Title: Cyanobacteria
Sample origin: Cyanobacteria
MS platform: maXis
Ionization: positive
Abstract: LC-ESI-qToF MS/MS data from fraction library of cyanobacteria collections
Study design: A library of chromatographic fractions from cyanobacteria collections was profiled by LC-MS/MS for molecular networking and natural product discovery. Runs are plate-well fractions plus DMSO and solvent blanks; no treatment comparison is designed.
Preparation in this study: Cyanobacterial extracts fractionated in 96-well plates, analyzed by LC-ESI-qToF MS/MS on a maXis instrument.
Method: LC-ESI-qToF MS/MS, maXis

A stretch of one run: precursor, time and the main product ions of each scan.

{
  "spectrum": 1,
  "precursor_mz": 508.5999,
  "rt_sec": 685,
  "peak_mz": [134.999, 175.082, 177.113, 205.045, 230.112, 240.263, 276.111, 326.353, 329.175, 406.797, 438.190, 442.341, 451.793, 463.377, 465.531, 467.233, 469.320, 469.360, 470.332, 503.025, 506.341, 506.556],
  "intensity": [26, 28, 21, 30, 23, 22, 24, 25, 28, 34, 29, 27, 34, 23, 24, 26, 100, 44, 31, 27, 23, 25]
}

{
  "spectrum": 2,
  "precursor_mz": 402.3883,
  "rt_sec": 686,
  "peak_mz": [129.987, 132.083, 133.080, 149.097, 150.091, 151.095, 200.090, 205.127, 224.880, 226.965, 265.959, 271.147, 283.265, 284.274, 290.126, 317.270, 337.236, 357.209, 398.673, 399.213, 400.212, 400.324],
  "intensity": [48, 38, 70, 55, 100, 80, 61, 44, 49, 46, 59, 46, 48, 39, 41, 46, 55, 48, 50, 36, 38, 32]
}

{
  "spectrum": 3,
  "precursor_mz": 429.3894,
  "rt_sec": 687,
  "peak_mz": [137.099, 137.128, 139.071, 149.095, 158.963, 163.111, 165.090, 175.112, 177.090, 191.106, 205.119, 219.138, 226.952, 227.949, 228.953, 247.168, 275.197, 291.184, 303.225, 362.928, 411.361, 427.308],
  "intensity": [4, 3, 3, 4, 15, 3, 23, 3, 6, 8, 3, 4, 100, 6, 4, 3, 4, 3, 3, 3, 9, 5]
}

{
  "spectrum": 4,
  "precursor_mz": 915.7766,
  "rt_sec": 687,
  "peak_mz": [147.077, 158.954, 159.813, 227.141, 257.138, 300.886, 378.891, 454.262, 469.365, 470.334, 470.367, 472.374, 494.571, 495.580, 522.594, 524.825, 537.245, 659.379, 675.302, 715.193, 783.330, 913.581],
  "intensity": [7, 5, 5, 5, 6, 6, 5, 8, 100, 18, 29, 7, 7, 7, 14, 5, 6, 5, 5, 5, 6, 16]
}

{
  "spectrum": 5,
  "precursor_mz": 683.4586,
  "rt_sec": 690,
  "peak_mz": [225.183, 226.952, 235.129, 236.134, 243.177, 244.162, 252.881, 299.240, 301.185, 301.226, 331.206, 388.277, 482.209, 520.587, 524.600, 550.467, 569.893, 613.336, 614.348, 680.496, 680.976, 681.489],
  "intensity": [43, 84, 46, 49, 65, 47, 55, 56, 51, 45, 58, 42, 55, 45, 45, 58, 45, 52, 42, 57, 45, 100]
}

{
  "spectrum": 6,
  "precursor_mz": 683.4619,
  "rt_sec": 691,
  "peak_mz": [118.966, 158.959, 173.149, 226.948, 237.013, 243.980, 263.121, 266.834, 342.826, 378.914, 430.912, 513.231, 613.312, 613.349, 619.533, 625.457, 639.019, 656.469, 656.515, 679.452, 680.466, 681.553],
  "intensity": [70, 59, 68, 60, 63, 59, 70, 63, 67, 100, 67, 65, 63, 71, 78, 60, 60, 70, 70, 78, 86, 71]
}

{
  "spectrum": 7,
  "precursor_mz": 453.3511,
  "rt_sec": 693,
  "peak_mz": [144.149, 151.153, 184.892, 187.036, 187.243, 188.036, 196.129, 228.275, 239.853, 257.301, 301.141, 357.277, 383.141, 386.249, 413.018, 413.273, 420.715, 421.217, 446.083, 451.223, 451.269, 451.345],
  "intensity": [7, 8, 7, 100, 6, 12, 7, 7, 6, 7, 6, 7, 9, 8, 7, 8, 8, 7, 9, 9, 12, 8]
}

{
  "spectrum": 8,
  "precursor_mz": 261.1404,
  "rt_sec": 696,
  "peak_mz": [126.974, 155.046, 178.988, 183.090, 188.985, 191.887, 192.903, 198.979, 215.038, 217.881, 219.099, 233.113, 255.906, 256.129, 256.266, 257.101, 257.304, 258.057, 258.108, 259.110, 259.143, 259.277],
  "intensity": [29, 21, 38, 21, 25, 22, 21, 21, 25, 21, 21, 25, 21, 21, 26, 100, 22, 22, 67, 35, 37, 28]
}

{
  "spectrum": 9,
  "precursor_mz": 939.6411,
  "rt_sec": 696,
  "peak_mz": [226.946, 283.266, 354.913, 362.921, 430.918, 494.559, 498.912, 508.591, 522.597, 523.599, 591.198, 624.872, 659.351, 683.334, 683.351, 683.369, 702.837, 785.580, 928.591, 935.756, 936.550, 937.555],
  "intensity": [100, 25, 23, 41, 65, 35, 22, 55, 29, 26, 22, 22, 25, 32, 27, 39, 21, 23, 23, 21, 23, 32]
}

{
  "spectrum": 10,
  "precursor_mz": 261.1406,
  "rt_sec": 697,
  "peak_mz": [75.913, 123.861, 133.969, 138.110, 145.022, 177.131, 190.981, 203.108, 259.076, 259.111, 259.227],
  "intensity": [68, 88, 84, 91, 88, 63, 93, 100, 45, 61, 66]
}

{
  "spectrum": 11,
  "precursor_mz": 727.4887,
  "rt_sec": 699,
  "peak_mz": [142.931, 158.959, 226.952, 273.139, 301.227, 309.203, 329.246, 388.846, 439.198, 463.244, 470.378, 570.312, 589.870, 657.371, 661.429, 666.573, 685.433, 686.436, 687.441, 698.982, 723.511, 725.517],
  "intensity": [18, 17, 35, 16, 19, 22, 17, 17, 17, 22, 18, 19, 17, 31, 17, 17, 100, 41, 19, 17, 33, 26]
}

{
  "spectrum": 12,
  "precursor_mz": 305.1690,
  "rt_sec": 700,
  "peak_mz": [122.093, 236.126, 303.145, 303.183],
  "intensity": [52, 51, 100, 48]
}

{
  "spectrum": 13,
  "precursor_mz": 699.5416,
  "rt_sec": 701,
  "peak_mz": [158.963, 163.031, 188.126, 226.953, 294.935, 304.935, 361.246, 362.929, 430.916, 431.917, 443.279, 444.288, 461.298, 498.903, 566.886, 629.391, 669.973, 696.440, 697.425, 697.498, 697.600, 697.666],
  "intensity": [25, 17, 16, 69, 18, 16, 17, 100, 71, 25, 43, 20, 19, 40, 28, 18, 24, 27, 24, 21, 19, 24]
}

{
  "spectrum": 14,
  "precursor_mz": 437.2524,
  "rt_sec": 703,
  "peak_mz": [121.102, 158.970, 173.027, 174.980, 221.876, 242.282, 252.878, 284.067, 308.198, 320.868, 326.882, 369.143, 371.165, 388.852, 434.031, 434.102, 435.227, 435.322],
  "intensity": [61, 70, 91, 60, 52, 57, 76, 61, 63, 73, 39, 66, 100, 54, 63, 57, 70, 75]
}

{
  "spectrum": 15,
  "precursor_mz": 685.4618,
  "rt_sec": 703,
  "peak_mz": [137.059, 158.965, 216.929, 226.955, 239.207, 250.109, 256.967, 315.116, 352.924, 385.231, 517.481, 522.599, 550.743, 602.231, 607.486, 616.498, 624.958, 625.474, 627.488, 669.515, 681.454, 683.439],
  "intensity": [13, 10, 10, 14, 13, 12, 12, 12, 10, 10, 10, 10, 10, 12, 10, 16, 10, 10, 10, 10, 11, 100]
}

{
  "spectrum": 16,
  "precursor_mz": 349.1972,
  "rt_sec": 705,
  "peak_mz": [147.065, 148.076, 213.018, 216.923, 228.190, 285.069, 293.774, 311.143, 326.997, 329.109, 347.138, 347.173, 347.207, 347.256],
  "intensity": [55, 52, 51, 54, 52, 45, 60, 61, 60, 49, 31, 95, 44, 100]
}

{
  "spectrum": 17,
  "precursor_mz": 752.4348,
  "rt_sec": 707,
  "peak_mz": [226.949, 311.258, 313.278, 352.175, 402.928, 506.208, 628.362, 651.431, 693.352, 694.356, 695.329, 709.381, 710.383, 711.378, 712.378, 713.379, 713.491, 748.537, 749.509, 750.387, 750.493, 750.528],
  "intensity": [12, 6, 8, 7, 6, 6, 7, 7, 11, 9, 8, 95, 87, 100, 52, 12, 6, 6, 13, 9, 9, 12]
}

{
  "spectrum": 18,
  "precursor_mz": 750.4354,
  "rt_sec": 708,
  "peak_mz": [226.950, 226.983, 235.130, 242.927, 331.095, 497.325, 612.327, 653.323, 654.299, 684.452, 693.346, 694.352, 695.358, 709.380, 710.384, 711.383, 712.386, 713.386, 717.593, 746.854, 747.855, 748.458],
  "intensity": [11, 3, 3, 2, 2, 3, 2, 2, 3, 3, 4, 3, 5, 100, 35, 57, 20, 4, 4, 3, 4, 3]
}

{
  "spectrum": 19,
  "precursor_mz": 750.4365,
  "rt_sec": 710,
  "peak_mz": [265.957, 449.156, 492.318, 494.569, 653.327, 683.420, 692.362, 693.355, 694.349, 695.344, 696.347, 699.530, 709.378, 710.382, 710.484, 711.377, 712.378, 713.380, 717.578, 746.841, 747.565, 747.843],
  "intensity": [2, 1, 1, 2, 2, 2, 2, 5, 5, 2, 2, 2, 100, 49, 2, 52, 20, 3, 2, 5, 2, 2]
}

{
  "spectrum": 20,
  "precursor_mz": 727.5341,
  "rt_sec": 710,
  "peak_mz": [158.961, 226.951, 297.188, 320.268, 320.864, 326.874, 383.328, 388.865, 425.126, 470.420, 488.871, 489.875, 502.497, 639.566, 683.591, 685.429, 686.436, 686.547, 687.479, 725.458, 725.523, 725.625],
  "intensity": [25, 36, 16, 16, 23, 16, 15, 15, 17, 15, 18, 16, 16, 15, 19, 100, 55, 17, 18, 22, 38, 19]
}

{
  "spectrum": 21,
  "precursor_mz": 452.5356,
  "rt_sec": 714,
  "peak_mz": [129.984, 187.030, 188.033, 226.258, 274.134, 335.346, 339.077, 381.185, 385.184, 387.055, 413.266, 414.902, 418.351, 450.246, 450.481],
  "intensity": [73, 66, 61, 61, 78, 61, 63, 68, 73, 64, 97, 100, 64, 76, 63]
}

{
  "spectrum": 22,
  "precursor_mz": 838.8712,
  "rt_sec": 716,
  "peak_mz": [101.869, 158.962, 226.950, 227.982, 294.929, 319.154, 362.922, 430.913, 431.920, 493.278, 498.901, 550.743, 566.891, 613.473, 634.874, 702.860, 703.875, 770.847, 772.852, 775.535, 775.581, 802.287],
  "intensity": [12, 32, 100, 11, 13, 11, 36, 23, 12, 11, 17, 11, 20, 11, 27, 29, 14, 16, 11, 21, 13, 11]
}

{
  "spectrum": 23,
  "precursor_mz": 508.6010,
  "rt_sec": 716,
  "peak_mz": [142.054, 183.055, 195.176, 215.126, 221.098, 226.944, 227.135, 228.884, 256.267, 264.261, 281.274, 295.133, 303.989, 411.078, 437.272, 462.369, 471.781, 505.411, 506.291, 506.322, 506.522, 506.865],
  "intensity": [63, 59, 61, 62, 58, 100, 68, 62, 59, 79, 68, 70, 58, 75, 70, 68, 68, 58, 68, 59, 83, 59]
}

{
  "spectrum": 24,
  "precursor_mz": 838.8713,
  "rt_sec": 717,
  "peak_mz": [226.949, 265.960, 294.936, 362.926, 430.913, 469.931, 498.901, 499.917, 566.886, 567.898, 634.877, 635.870, 702.862, 703.869, 704.865, 770.855, 771.488, 775.531, 798.330, 800.012, 834.651, 835.462],
  "intensity": [75, 15, 13, 28, 59, 9, 11, 11, 100, 25, 43, 10, 56, 15, 13, 30, 11, 31, 9, 9, 9, 10]
}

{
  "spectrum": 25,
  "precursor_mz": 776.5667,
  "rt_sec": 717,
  "peak_mz": [191.042, 200.949, 226.950, 304.184, 313.280, 327.303, 472.906, 493.273, 497.305, 519.295, 636.882, 679.524, 705.512, 772.484, 772.529, 772.844, 773.353, 773.500, 773.862, 774.370, 774.711, 774.883],
  "intensity": [35, 57, 63, 34, 33, 35, 33, 72, 71, 61, 34, 41, 48, 81, 37, 40, 49, 47, 49, 41, 61, 100]
}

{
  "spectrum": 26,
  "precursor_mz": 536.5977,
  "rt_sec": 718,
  "peak_mz": [129.987, 142.937, 167.084, 226.952, 254.281, 256.260, 265.958, 270.333, 283.320, 284.293, 286.319, 333.955, 362.921, 401.935, 453.786, 471.797, 494.550, 530.299, 532.860, 533.356, 534.404, 534.554],
  "intensity": [52, 36, 26, 63, 38, 30, 89, 27, 26, 100, 26, 26, 40, 35, 49, 34, 34, 27, 28, 56, 38, 45]
}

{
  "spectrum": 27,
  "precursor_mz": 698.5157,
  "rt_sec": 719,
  "peak_mz": [112.122, 158.960, 226.948, 263.120, 265.955, 292.866, 294.936, 327.283, 362.922, 373.173, 430.912, 447.902, 484.325, 498.888, 499.893, 566.891, 634.845, 681.463, 695.427, 695.576, 696.576, 696.618],
  "intensity": [13, 17, 100, 12, 9, 11, 9, 9, 35, 12, 28, 10, 10, 13, 9, 27, 18, 9, 9, 16, 12, 11]
}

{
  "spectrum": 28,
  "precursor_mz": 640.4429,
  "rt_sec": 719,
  "peak_mz": [158.963, 226.951, 231.057, 283.260, 296.186, 371.154, 375.193, 410.165, 435.172, 436.993, 437.201, 480.182, 497.271, 508.164, 532.956, 544.538, 569.310, 576.506, 593.601, 600.609, 637.869, 638.681],
  "intensity": [76, 73, 71, 89, 78, 87, 76, 78, 69, 69, 80, 100, 71, 69, 78, 71, 84, 89, 76, 82, 78, 100]
}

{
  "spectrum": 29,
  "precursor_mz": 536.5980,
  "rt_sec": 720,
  "peak_mz": [129.984, 158.802, 158.961, 183.106, 226.952, 254.275, 265.961, 282.321, 284.291, 294.944, 333.960, 453.784, 472.342, 478.104, 489.803, 492.555, 494.524, 495.001, 533.359, 534.326, 534.558, 534.595],
  "intensity": [31, 22, 26, 19, 25, 27, 81, 27, 78, 20, 20, 38, 22, 21, 26, 23, 35, 34, 25, 47, 100, 39]
}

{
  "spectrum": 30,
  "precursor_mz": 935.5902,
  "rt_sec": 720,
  "peak_mz": [136.155, 226.950, 362.921, 430.908, 492.277, 503.241, 504.245, 505.249, 520.244, 548.244, 566.889, 605.274, 606.280, 607.247, 608.260, 609.257, 675.275, 693.286, 694.286, 695.280, 770.842, 831.533],
  "intensity": [15, 53, 15, 22, 14, 100, 75, 19, 28, 14, 16, 16, 16, 40, 14, 15, 17, 71, 56, 15, 15, 14]
}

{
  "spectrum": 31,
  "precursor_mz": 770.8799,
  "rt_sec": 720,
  "peak_mz": [136.064, 158.960, 226.951, 293.220, 354.246, 362.924, 363.923, 402.782, 430.912, 431.917, 473.071, 473.342, 496.929, 498.896, 499.911, 500.926, 519.274, 566.882, 634.877, 635.851, 684.917, 702.872],
  "intensity": [11, 20, 100, 11, 13, 21, 11, 10, 26, 14, 9, 9, 9, 28, 9, 10, 15, 9, 21, 16, 9, 11]
}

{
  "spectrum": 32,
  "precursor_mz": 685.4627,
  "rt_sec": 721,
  "peak_mz": [80.945, 158.963, 175.085, 226.953, 254.096, 258.944, 307.878, 362.929, 402.341, 430.078, 430.914, 466.140, 486.933, 488.876, 520.584, 569.438, 575.854, 604.941, 623.472, 682.493, 683.432, 683.521],
  "intensity": [8, 21, 8, 39, 8, 7, 10, 12, 8, 8, 16, 8, 8, 8, 8, 8, 8, 9, 8, 11, 100, 17]
}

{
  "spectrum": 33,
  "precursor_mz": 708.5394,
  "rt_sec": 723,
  "peak_mz": [200.952, 251.195, 327.087, 363.929, 371.157, 383.137, 424.368, 439.206, 440.208, 495.267, 496.267, 551.328, 552.329, 553.331, 607.389, 608.391, 663.452, 664.459, 665.447, 666.454, 705.502, 706.493],
  "intensity": [11, 5, 5, 5, 5, 13, 5, 28, 10, 100, 28, 44, 26, 9, 35, 24, 80, 33, 10, 7, 10, 10]
}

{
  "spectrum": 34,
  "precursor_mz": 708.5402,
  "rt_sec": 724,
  "peak_mz": [226.952, 363.174, 383.141, 384.145, 439.201, 440.203, 495.267, 496.268, 497.270, 551.330, 552.332, 553.341, 607.393, 608.397, 662.708, 663.456, 664.457, 665.463, 666.472, 669.455, 705.474, 705.814],
  "intensity": [1, 1, 5, 2, 13, 4, 44, 16, 2, 26, 8, 4, 14, 6, 1, 100, 46, 8, 4, 1, 1, 1]
}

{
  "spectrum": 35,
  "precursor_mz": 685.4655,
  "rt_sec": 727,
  "peak_mz": [683.759],
  "intensity": [100]
}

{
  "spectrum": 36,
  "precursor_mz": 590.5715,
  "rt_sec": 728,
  "peak_mz": [184.974, 239.274, 307.372, 348.125, 387.357, 389.047, 454.105, 470.473, 499.159, 502.389, 507.201, 521.400, 525.543, 526.536, 538.840, 543.634, 553.650, 554.648, 556.624, 568.637, 587.835, 588.692],
  "intensity": [50, 50, 49, 64, 51, 49, 53, 62, 54, 54, 53, 49, 93, 50, 51, 55, 62, 50, 61, 63, 100, 67]
}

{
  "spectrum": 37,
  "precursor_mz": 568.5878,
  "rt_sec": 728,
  "peak_mz": [108.982, 123.137, 159.040, 227.056, 295.075, 297.121, 297.361, 312.366, 363.102, 364.102, 431.117, 433.125, 433.170, 482.204, 483.424, 507.825, 522.808, 528.749, 550.821, 551.816, 565.886, 566.891],
  "intensity": [12, 12, 80, 95, 17, 14, 15, 16, 68, 25, 39, 12, 13, 13, 14, 12, 27, 14, 100, 49, 14, 24]
}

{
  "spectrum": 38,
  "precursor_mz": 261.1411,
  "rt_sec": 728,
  "peak_mz": [83.974, 224.240, 259.144, 259.239, 259.269],
  "intensity": [98, 98, 100, 96, 91]
}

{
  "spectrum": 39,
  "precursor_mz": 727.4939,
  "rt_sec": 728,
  "peak_mz": [685.762, 686.764, 687.769, 688.770],
  "intensity": [100, 48, 13, 2]
}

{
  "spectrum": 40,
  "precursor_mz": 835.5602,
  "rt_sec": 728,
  "peak_mz": [159.038, 172.193, 173.160, 174.169, 174.212, 175.207, 227.059, 228.061, 250.022, 295.082, 353.978, 363.103, 431.120, 499.141, 567.157, 613.776, 635.168, 701.165, 703.207, 709.365, 768.954, 833.974],
  "intensity": [17, 9, 100, 7, 7, 19, 66, 12, 8, 10, 8, 10, 14, 14, 24, 9, 7, 7, 22, 10, 8, 11]
}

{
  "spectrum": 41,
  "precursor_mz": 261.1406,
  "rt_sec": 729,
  "peak_mz": [98.030, 134.158, 174.169, 191.070, 191.202, 213.114, 217.175, 259.243],
  "intensity": [73, 88, 74, 88, 78, 86, 84, 100]
}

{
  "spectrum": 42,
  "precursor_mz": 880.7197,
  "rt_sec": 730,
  "peak_mz": [70.035, 107.877, 121.126, 198.081, 201.049, 215.226, 217.208, 218.213, 227.062, 321.014, 363.110, 421.099, 431.136, 524.870, 567.190, 570.747, 590.829, 602.544, 685.771, 742.245, 809.937, 837.958],
  "intensity": [6, 5, 5, 5, 8, 8, 100, 9, 6, 5, 5, 5, 5, 5, 5, 5, 7, 5, 8, 8, 6, 6]
}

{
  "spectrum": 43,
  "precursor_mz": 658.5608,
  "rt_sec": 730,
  "peak_mz": [136.125, 149.015, 159.040, 201.054, 207.249, 217.029, 227.066, 262.295, 317.035, 331.289, 363.099, 383.322, 439.413, 495.498, 499.151, 517.598, 567.157, 576.660, 590.831, 590.876, 591.834, 656.910],
  "intensity": [8, 7, 7, 10, 7, 9, 20, 7, 7, 7, 7, 7, 10, 12, 7, 8, 7, 8, 100, 13, 47, 10]
}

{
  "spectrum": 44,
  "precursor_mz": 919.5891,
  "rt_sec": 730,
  "peak_mz": [227.054, 253.827, 257.222, 258.217, 260.239, 261.254, 263.258, 363.098, 380.092, 490.127, 503.489, 504.498, 544.531, 551.517, 625.572, 667.736, 771.840, 815.937, 832.952, 902.971, 917.021, 917.992],
  "intensity": [30, 10, 100, 10, 10, 26, 15, 11, 10, 12, 12, 14, 11, 14, 24, 11, 12, 10, 10, 14, 10, 11]
}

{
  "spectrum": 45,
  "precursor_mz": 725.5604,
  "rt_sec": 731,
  "peak_mz": [590.831, 591.835, 685.764, 685.887, 686.768, 687.768, 688.781],
  "intensity": [2, 1, 100, 2, 42, 11, 1]
}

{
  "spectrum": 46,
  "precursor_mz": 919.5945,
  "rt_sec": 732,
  "peak_mz": [159.041, 227.059, 257.222, 264.189, 363.097, 431.126, 477.490, 492.449, 499.164, 503.483, 504.488, 547.493, 565.510, 607.545, 815.924, 832.948, 833.958, 875.983, 876.966, 901.979, 902.984, 917.987],
  "intensity": [25, 41, 59, 24, 46, 24, 35, 24, 24, 73, 37, 28, 32, 23, 34, 100, 50, 66, 26, 53, 96, 29]
}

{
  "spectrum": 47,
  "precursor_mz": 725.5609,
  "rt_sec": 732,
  "peak_mz": [141.122, 159.043, 163.113, 165.123, 227.059, 253.099, 419.479, 481.502, 503.592, 532.370, 590.833, 591.821, 618.800, 655.648, 657.692, 684.583, 685.765, 686.767, 686.950, 687.768, 688.764, 723.921],
  "intensity": [1, 1, 1, 1, 2, 1, 1, 1, 2, 1, 3, 2, 1, 1, 2, 2, 100, 43, 1, 11, 2, 2]
}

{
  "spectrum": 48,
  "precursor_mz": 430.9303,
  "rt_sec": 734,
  "peak_mz": [106.129, 133.049, 157.066, 159.040, 217.041, 217.217, 218.257, 227.059, 228.060, 231.108, 259.204, 317.316, 330.251, 363.093, 365.313, 397.426, 428.437, 429.375, 429.422],
  "intensity": [6, 5, 5, 24, 6, 6, 6, 100, 11, 5, 5, 7, 5, 3, 6, 5, 5, 6, 4]
}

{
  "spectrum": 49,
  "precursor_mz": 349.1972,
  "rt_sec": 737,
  "peak_mz": [219.202, 347.298, 347.342, 347.385, 347.421],
  "intensity": [55, 46, 100, 59, 46]
}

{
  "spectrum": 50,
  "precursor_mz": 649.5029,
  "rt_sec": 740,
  "peak_mz": [139.103, 204.209, 227.055, 229.176, 231.245, 257.246, 288.295, 327.349, 363.102, 379.101, 380.099, 381.381, 412.506, 516.008, 516.148, 537.809, 579.794, 605.620, 614.679, 623.823, 647.663, 647.749],
  "intensity": [40, 41, 94, 45, 39, 39, 46, 38, 76, 68, 44, 79, 54, 44, 38, 46, 38, 41, 38, 38, 71, 100]
}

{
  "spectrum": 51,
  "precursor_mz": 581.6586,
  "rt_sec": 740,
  "peak_mz": [159.041, 184.975, 243.044, 246.058, 262.993, 327.382, 379.080, 380.102, 401.087, 443.505, 481.742, 492.779, 493.776, 508.053, 516.017, 536.833, 537.841, 539.787, 540.578, 548.858, 551.594, 579.630],
  "intensity": [16, 8, 7, 10, 8, 14, 11, 15, 7, 10, 8, 7, 7, 9, 8, 100, 20, 8, 7, 7, 7, 13]
}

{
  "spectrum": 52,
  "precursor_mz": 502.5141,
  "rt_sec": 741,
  "peak_mz": [91.029, 108.132, 159.039, 161.051, 184.979, 227.060, 239.125, 299.127, 321.298, 363.097, 365.120, 369.270, 389.034, 436.374, 437.450, 438.446, 445.416, 447.493, 499.608, 500.763],
  "intensity": [25, 25, 33, 31, 21, 42, 24, 27, 23, 23, 24, 20, 27, 25, 100, 24, 23, 25, 21, 67]
}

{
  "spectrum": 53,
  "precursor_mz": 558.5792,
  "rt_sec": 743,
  "peak_mz": [159.048, 164.998, 215.190, 217.013, 217.036, 235.240, 299.058, 353.079, 363.101, 374.399, 392.320, 423.086, 426.080, 446.837, 480.740, 490.289, 494.388, 522.791, 555.612, 555.804, 556.813, 558.578],
  "intensity": [80, 84, 62, 59, 80, 75, 67, 84, 100, 80, 66, 61, 57, 89, 69, 59, 77, 62, 59, 59, 87, 66]
}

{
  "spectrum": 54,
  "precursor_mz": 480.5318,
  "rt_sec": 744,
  "peak_mz": [108.004, 174.096, 279.051, 349.027, 378.663, 393.665, 399.374, 413.474, 414.015, 417.941, 431.149, 441.509, 442.530, 445.995, 448.972, 476.523, 477.516, 477.702, 478.453, 478.537, 478.578, 479.016],
  "intensity": [28, 24, 29, 31, 23, 25, 23, 37, 24, 27, 27, 100, 24, 26, 24, 23, 24, 24, 45, 23, 35, 48]
}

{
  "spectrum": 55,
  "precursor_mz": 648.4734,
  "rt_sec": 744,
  "peak_mz": [175.040, 204.206, 227.057, 243.050, 244.059, 249.297, 277.284, 312.209, 315.344, 331.309, 368.417, 421.085, 496.515, 562.584, 588.860, 613.731, 644.669, 645.018, 645.664, 645.821, 646.257, 646.789],
  "intensity": [76, 100, 94, 47, 90, 51, 48, 51, 49, 63, 55, 58, 51, 55, 53, 61, 48, 55, 70, 65, 53, 59]
}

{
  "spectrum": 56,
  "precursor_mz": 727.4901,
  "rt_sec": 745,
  "peak_mz": [51.050, 128.124, 157.066, 227.063, 364.336, 460.107, 494.813, 528.798, 590.841, 593.104, 594.113, 642.765, 652.055, 657.676, 685.760, 686.767, 687.457, 687.769, 688.776, 703.189, 725.875, 725.920],
  "intensity": [6, 7, 6, 8, 6, 6, 6, 7, 6, 7, 7, 7, 6, 9, 100, 32, 7, 22, 6, 9, 11, 6]
}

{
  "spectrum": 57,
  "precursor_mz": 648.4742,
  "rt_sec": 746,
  "peak_mz": [149.093, 159.036, 169.128, 191.153, 204.207, 227.060, 227.083, 301.113, 361.155, 380.094, 447.089, 526.767, 567.157, 611.720, 614.239, 618.162, 631.754, 644.169, 645.693, 645.793, 646.287, 646.823],
  "intensity": [41, 68, 39, 41, 51, 90, 41, 42, 56, 46, 58, 40, 49, 40, 49, 47, 41, 41, 42, 75, 42, 100]
}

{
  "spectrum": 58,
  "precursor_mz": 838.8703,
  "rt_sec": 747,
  "peak_mz": [159.041, 181.845, 208.867, 227.060, 228.064, 259.182, 266.084, 295.076, 353.437, 363.103, 431.117, 499.139, 567.165, 568.165, 635.184, 635.292, 636.173, 644.751, 703.198, 705.185, 771.211, 836.973],
  "intensity": [17, 11, 11, 100, 10, 10, 10, 13, 10, 18, 23, 12, 34, 10, 14, 14, 13, 10, 51, 10, 14, 12]
}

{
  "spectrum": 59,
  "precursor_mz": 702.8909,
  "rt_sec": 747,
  "peak_mz": [159.040, 162.933, 204.816, 213.243, 227.061, 227.101, 228.065, 231.036, 243.035, 247.017, 295.077, 322.019, 363.100, 431.120, 499.146, 567.159, 569.166, 666.275, 670.273, 670.794, 699.740, 699.828],
  "intensity": [44, 10, 9, 10, 100, 8, 12, 8, 8, 8, 16, 9, 24, 93, 18, 18, 8, 8, 8, 8, 11, 12]
}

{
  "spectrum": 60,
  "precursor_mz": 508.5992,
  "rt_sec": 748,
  "peak_mz": [107.060, 216.201, 217.030, 227.061, 259.242, 307.046, 319.146, 343.301, 371.224, 437.442, 439.465, 442.283, 445.537, 454.011, 461.306, 466.721, 467.725, 472.006, 480.748, 505.493, 506.587, 506.813],
  "intensity": [35, 30, 33, 43, 40, 31, 28, 26, 27, 26, 30, 25, 26, 26, 26, 100, 30, 26, 29, 26, 30, 44]
}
